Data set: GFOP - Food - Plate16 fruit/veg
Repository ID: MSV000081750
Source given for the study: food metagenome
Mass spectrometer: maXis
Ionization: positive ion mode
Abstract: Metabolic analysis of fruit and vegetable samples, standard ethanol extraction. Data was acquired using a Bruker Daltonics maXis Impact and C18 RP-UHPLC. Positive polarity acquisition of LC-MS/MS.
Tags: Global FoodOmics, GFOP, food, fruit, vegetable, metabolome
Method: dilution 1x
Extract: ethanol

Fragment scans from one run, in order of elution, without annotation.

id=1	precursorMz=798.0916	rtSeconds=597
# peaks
86.097[0.02]  146.982[0.12]  184.073[1.00]  185.078[0.05]  504.344[0.07]  603.536[0.08]
604.534[0.02]  625.520[0.11]  626.518[0.03]  749.507[0.10]  750.511[0.05]  786.601[0.14]
787.602[0.07]  788.609[0.02]

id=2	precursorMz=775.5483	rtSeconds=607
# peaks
115.078[0.11]  117.092[0.20]  157.103[0.08]  175.135[0.10]  184.073[1.00]  186.118[0.05]
195.004[0.21]  204.041[0.14]  233.176[0.09]  291.218[0.05]  339.291[0.07]  371.242[0.10]
389.250[0.15]  447.291[0.22]  505.337[0.13]  563.380[0.18]  564.388[0.09]  577.505[0.07]
603.536[0.25]  604.543[0.21]  605.549[0.07]  621.424[0.10]  630.557[0.08]  631.557[0.09]
679.455[0.10]  737.502[0.10]  772.583[0.07]  773.523[0.07]

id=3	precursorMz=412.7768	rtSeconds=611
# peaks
86.096[0.06]  124.999[0.07]  163.014[0.10]  184.073[0.06]  321.210[0.18]  339.221[1.00]
340.227[0.14]  357.231[0.32]  358.235[0.05]

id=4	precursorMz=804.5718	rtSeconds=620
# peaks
86.096[0.07]  115.076[0.02]  117.092[0.03]  146.982[1.00]  164.992[0.06]  175.132[0.02]
184.073[0.19]  265.253[0.05]  447.294[0.02]  467.252[0.08]  504.345[0.09]  505.340[0.04]
526.323[0.02]  603.536[0.39]  604.537[0.12]  625.517[0.73]  626.521[0.24]  749.510[0.86]
750.513[0.26]  751.514[0.03]

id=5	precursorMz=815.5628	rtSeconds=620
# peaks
184.073[1.00]  185.077[0.09]  445.273[0.02]  447.300[0.02]  502.330[0.03]  504.346[0.31]
505.340[0.08]  506.353[0.03]  522.247[0.06]  563.379[0.02]  603.536[0.07]  604.538[0.03]
629.548[0.04]  753.525[0.02]  811.605[0.03]  812.614[0.11]  813.618[0.07]  815.559[0.38]

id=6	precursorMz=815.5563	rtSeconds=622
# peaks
184.073[1.00]  185.079[0.05]  504.345[0.26]  505.348[0.09]  506.358[0.03]  522.249[0.05]
524.243[0.02]  603.539[0.04]  604.533[0.03]  629.554[0.03]  812.610[0.10]  813.619[0.06]
815.560[0.21]

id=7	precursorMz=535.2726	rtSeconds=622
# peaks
184.073[0.24]  281.295[0.04]  282.283[0.06]  339.226[0.11]  447.223[0.04]  504.334[0.07]
507.273[0.08]  508.274[0.05]  533.258[0.09]  535.272[1.00]

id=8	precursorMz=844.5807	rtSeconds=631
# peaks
99.081[0.03]  117.091[0.06]  157.100[0.04]  175.132[0.05]  184.074[0.06]  186.120[0.02]
215.146[0.02]  233.174[0.02]  234.175[0.02]  244.164[0.03]  292.217[0.02]  331.217[0.02]
389.252[0.04]  447.291[0.02]  504.360[0.02]  505.329[0.05]  545.424[0.03]  563.382[0.03]
577.513[0.02]  603.535[0.02]  621.417[0.05]  679.449[0.04]  737.509[0.03]  738.505[0.02]
795.549[0.03]  844.581[1.00]

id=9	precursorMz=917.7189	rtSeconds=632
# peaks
95.088[0.01]  184.071[0.03]  261.218[0.01]  262.221[0.01]  319.223[0.05]  337.286[0.01]
339.284[0.01]  597.490[0.02]  598.496[0.03]  599.500[0.05]  600.505[0.03]  601.510[0.02]
603.531[0.01]  621.231[0.01]  621.489[0.03]  637.483[0.06]  638.470[0.03]  639.500[0.01]
878.733[0.02]  913.743[0.02]  914.735[0.01]  915.707[0.02]  917.721[1.00]

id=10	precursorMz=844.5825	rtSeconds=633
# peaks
117.091[0.02]  157.101[0.02]  175.133[0.04]  184.075[0.08]  233.174[0.03]  241.095[0.03]
331.194[0.02]  389.267[0.02]  447.295[0.04]  505.332[0.06]  563.387[0.03]  577.522[0.02]
603.538[0.03]  621.421[0.06]  679.466[0.02]  680.463[0.02]  795.550[0.03]  796.544[0.02]
844.580[1.00]

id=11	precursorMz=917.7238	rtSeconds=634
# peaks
123.119[0.01]  135.118[0.01]  184.072[0.01]  245.227[0.01]  261.222[0.01]  262.224[0.02]
263.235[0.01]  301.215[0.01]  319.224[0.05]  597.492[0.04]  598.487[0.03]  599.497[0.04]
600.504[0.02]  603.540[0.01]  604.534[0.01]  621.478[0.01]  622.489[0.02]  637.481[0.09]
638.491[0.04]  639.492[0.03]  877.728[0.01]  878.725[0.03]  879.729[0.01]  913.733[0.02]
914.755[0.01]  915.720[0.02]  917.720[1.00]

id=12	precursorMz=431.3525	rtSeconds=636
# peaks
137.059[0.19]  151.076[0.39]  152.076[0.06]  161.061[0.09]  165.055[0.21]  165.093[0.17]
166.058[0.03]  167.071[1.00]  168.072[0.04]  175.076[0.05]  177.082[0.04]  179.071[0.12]
189.091[0.09]  192.080[0.04]  193.084[0.11]  203.106[0.10]  207.100[0.07]  217.126[0.08]
221.115[0.08]  231.136[0.05]  235.134[0.04]  291.210[0.04]  429.324[0.06]  431.351[0.13]

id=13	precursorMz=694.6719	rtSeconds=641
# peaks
60.049[0.04]  119.088[0.07]  245.234[0.05]  262.253[0.33]  263.241[0.11]  264.243[0.05]
280.265[0.51]  281.266[0.06]  298.222[0.04]  298.274[0.55]  299.280[0.08]  316.282[0.31]
317.286[0.04]  396.420[0.23]  397.429[0.05]  599.499[0.06]  658.652[0.13]  659.656[0.06]
676.659[1.00]  677.663[0.49]  678.663[0.19]  691.492[0.04]  692.609[0.04]  694.671[0.36]

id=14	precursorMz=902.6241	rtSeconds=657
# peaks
99.078[0.02]  115.073[0.02]  157.108[0.03]  175.133[0.03]  186.123[0.03]  233.177[0.02]
283.998[0.02]  291.219[0.01]  305.978[0.05]  389.251[0.03]  447.296[0.04]  505.326[0.04]
563.374[0.02]  577.525[0.02]  603.530[0.01]  621.419[0.05]  622.416[0.02]  679.461[0.04]
737.509[0.04]  738.505[0.02]  795.546[0.02]  899.773[0.02]  902.622[1.00]

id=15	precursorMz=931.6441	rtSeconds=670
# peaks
99.081[0.02]  117.089[0.02]  157.102[0.02]  157.124[0.04]  184.074[0.03]  186.123[0.03]
206.141[0.02]  313.203[0.02]  447.294[0.04]  505.337[0.06]  563.376[0.04]  577.519[0.07]
603.542[0.04]  621.419[0.06]  622.424[0.02]  653.295[0.03]  679.462[0.07]  680.475[0.03]
737.486[0.05]  795.539[0.03]  853.585[0.03]  911.612[0.02]  927.731[0.03]  929.678[0.03]
931.643[1.00]

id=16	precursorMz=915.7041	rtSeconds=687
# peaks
259.210[0.02]  317.210[0.12]  318.213[0.03]  577.522[0.01]  599.499[0.02]  600.503[0.02]
601.509[0.03]  614.483[0.02]  635.466[0.07]  636.467[0.05]  637.478[0.02]  911.732[0.04]
912.738[0.05]  913.746[0.02]  915.705[1.00]

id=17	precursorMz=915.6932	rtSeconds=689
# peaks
135.118[0.01]  179.149[0.01]  247.737[0.01]  259.199[0.01]  277.213[0.02]  317.208[0.18]
318.208[0.03]  599.492[0.02]  601.514[0.01]  613.486[0.02]  614.477[0.02]  615.487[0.01]
635.466[0.07]  636.472[0.03]  637.481[0.02]  823.624[0.01]  911.729[0.03]  912.744[0.03]
913.755[0.02]  915.707[1.00]

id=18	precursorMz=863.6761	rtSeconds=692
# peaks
261.147[0.15]  262.150[0.02]  560.438[0.02]  581.418[0.12]  582.422[0.04]  603.540[0.02]
604.531[0.02]  625.520[0.02]  863.676[1.00]

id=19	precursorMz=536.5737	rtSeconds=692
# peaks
282.278[0.07]  283.280[0.03]  284.290[0.06]  533.339[0.03]  536.577[1.00]

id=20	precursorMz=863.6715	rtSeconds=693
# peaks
184.072[0.02]  261.146[0.22]  262.153[0.04]  559.442[0.02]  560.446[0.01]  581.419[0.15]
582.426[0.05]  603.533[0.03]  604.557[0.02]  605.537[0.02]  863.673[1.00]

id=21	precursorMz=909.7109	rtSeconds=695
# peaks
179.147[0.07]  277.215[0.11]  317.207[0.06]  335.213[0.11]  485.360[0.06]  575.512[0.06]
597.482[0.11]  599.502[0.09]  613.486[0.17]  656.503[0.21]  657.499[0.08]  669.515[0.07]
739.592[0.09]  740.592[0.10]  769.596[0.15]  770.599[0.09]  793.630[0.08]  810.641[0.08]
820.624[0.08]  821.527[0.06]  821.626[1.00]  822.628[0.56]  823.632[0.11]  891.706[0.44]
892.711[0.43]  893.716[0.17]  907.703[0.17]  909.716[0.91]

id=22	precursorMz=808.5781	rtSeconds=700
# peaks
146.981[0.62]  164.992[0.08]  184.074[0.49]  533.426[0.05]  534.421[0.06]  535.270[0.09]
603.538[0.25]  604.542[0.12]  625.516[0.49]  626.521[0.18]  627.509[0.07]  749.508[0.59]
750.514[0.23]  751.518[0.10]  808.585[1.00]

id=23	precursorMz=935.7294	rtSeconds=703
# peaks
335.216[0.07]  485.360[0.07]  601.513[0.05]  623.505[0.04]  653.476[0.06]  682.514[0.14]
683.523[0.05]  695.488[0.06]  765.590[0.05]  766.610[0.14]  795.625[0.09]  805.584[0.05]
806.636[0.05]  817.638[0.05]  818.638[0.07]  819.652[0.10]  835.638[0.06]  847.553[0.07]
847.640[0.87]  848.646[0.59]  849.648[0.24]  850.648[0.05]  917.722[0.47]  918.727[0.33]
919.729[0.18]  920.714[0.05]  933.708[0.16]  935.731[1.00]

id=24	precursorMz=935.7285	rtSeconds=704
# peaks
277.218[0.06]  335.219[0.07]  485.355[0.07]  487.375[0.05]  565.394[0.04]  601.518[0.06]
623.506[0.09]  624.505[0.05]  653.464[0.07]  655.491[0.06]  682.513[0.09]  765.606[0.05]
766.609[0.07]  767.614[0.10]  795.603[0.09]  819.649[0.04]  820.656[0.05]  835.637[0.05]
846.637[0.11]  847.641[1.00]  848.647[0.50]  849.654[0.16]  850.652[0.04]  917.721[0.36]
918.725[0.27]  919.729[0.16]  933.716[0.15]  935.730[0.77]

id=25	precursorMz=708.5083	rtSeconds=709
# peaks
439.201[0.10]  495.264[0.62]  496.269[0.22]  551.240[0.03]  551.327[0.81]  552.332[0.29]
553.336[0.08]  607.390[1.00]  608.392[0.40]  609.392[0.11]  663.453[0.85]  664.456[0.33]
665.456[0.11]

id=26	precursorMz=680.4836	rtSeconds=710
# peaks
439.208[0.22]  495.214[0.10]  495.261[1.00]  496.264[0.25]  551.328[0.88]  552.332[0.58]
553.329[0.19]  607.389[0.98]  608.396[0.47]  609.398[0.12]  663.454[0.80]  664.459[0.38]
665.470[0.08]  677.406[0.12]

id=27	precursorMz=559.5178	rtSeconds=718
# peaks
559.351[0.02]  559.387[0.04]  559.517[1.00]

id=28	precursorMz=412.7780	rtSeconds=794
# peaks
86.097[0.10]  125.000[0.14]  136.931[0.03]  136.999[0.03]  154.942[0.03]  163.015[0.19]
164.019[0.04]  172.951[0.03]  180.959[0.04]  181.025[0.04]  184.071[0.10]  198.968[0.05]
216.979[0.04]  228.977[0.03]  319.195[0.21]  320.196[0.03]  321.210[0.08]  337.205[1.00]
338.209[0.18]  339.219[0.55]  340.220[0.09]  341.235[0.07]  355.214[0.18]  356.219[0.05]
357.232[0.21]  358.237[0.07]  359.245[0.15]  360.245[0.04]

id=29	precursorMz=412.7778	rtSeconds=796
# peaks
86.098[0.13]  124.999[0.14]  136.932[0.04]  163.015[0.21]  174.903[0.04]  181.025[0.05]
184.072[0.08]  198.963[0.04]  216.979[0.06]  319.193[0.15]  320.197[0.06]  321.210[0.11]
335.181[0.03]  337.118[0.04]  337.206[1.00]  338.209[0.26]  339.221[0.47]  340.229[0.11]
341.197[0.04]  341.228[0.09]  355.216[0.20]  357.231[0.33]  358.237[0.08]  359.248[0.17]
360.258[0.05]
